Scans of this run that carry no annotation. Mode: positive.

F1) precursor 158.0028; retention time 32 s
M/Z  RelativeIntensity
78.9977  19
97.0081  55
102.0224  2
106.9923  90
125.0027  100
130.0170  4
158.0028  3

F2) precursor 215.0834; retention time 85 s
M/Z  RelativeIntensity
86.0970  4
93.0107  21
123.0807  100
215.0837  51

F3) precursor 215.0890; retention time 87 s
M/Z  RelativeIntensity
86.0970  5
93.0107  21
123.0807  100

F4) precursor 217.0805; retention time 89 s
M/Z  RelativeIntensity
95.0078  20
123.0807  100
217.0815  48

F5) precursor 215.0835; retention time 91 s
M/Z  RelativeIntensity
86.0970  4
93.0107  20
123.0807  100
215.0836  52

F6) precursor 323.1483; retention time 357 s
M/Z  RelativeIntensity
95.0860  10
97.0652  10
107.0859  12
109.0651  18
109.1014  12
119.0857  13
121.0649  13
121.1013  12
123.0420  10
123.0806  26
135.0804  10
137.0594  10
137.0960  20
151.0753  11
157.1010  10
159.0803  10
161.0960  10
179.0700  10
197.0808  10
201.0910  10
203.0702  22
209.0784  21
217.1220  10
231.0648  10
239.0914  19
241.1222  14
245.1165  11
249.0757  15
259.1331  10
263.1270  10
277.1434  10
287.1278  13
287.1639  10
305.1381  30
305.1748  13
323.1467  100

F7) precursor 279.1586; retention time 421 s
M/Z  RelativeIntensity
93.0704  8
95.0860  13
97.0652  9
99.0445  8
107.0859  12
109.0651  13
109.1014  10
111.0444  9
119.0857  12
121.1013  13
123.0806  26
125.0599  11
133.1013  10
135.0805  9
137.0962  10
139.0754  17
145.1011  9
149.0961  10
151.0754  8
159.1169  14
161.0960  11
163.0754  9
163.1118  9
165.0910  15
173.1325  12
177.1273  9
191.1412  14
201.1274  14
215.1429  8
219.1377  19
221.1167  9
233.1531  11
237.1483  10
243.1379  13
261.1484  27
279.1577  100

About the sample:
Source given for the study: environmental samples
Mass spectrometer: Q Exactive
Sample: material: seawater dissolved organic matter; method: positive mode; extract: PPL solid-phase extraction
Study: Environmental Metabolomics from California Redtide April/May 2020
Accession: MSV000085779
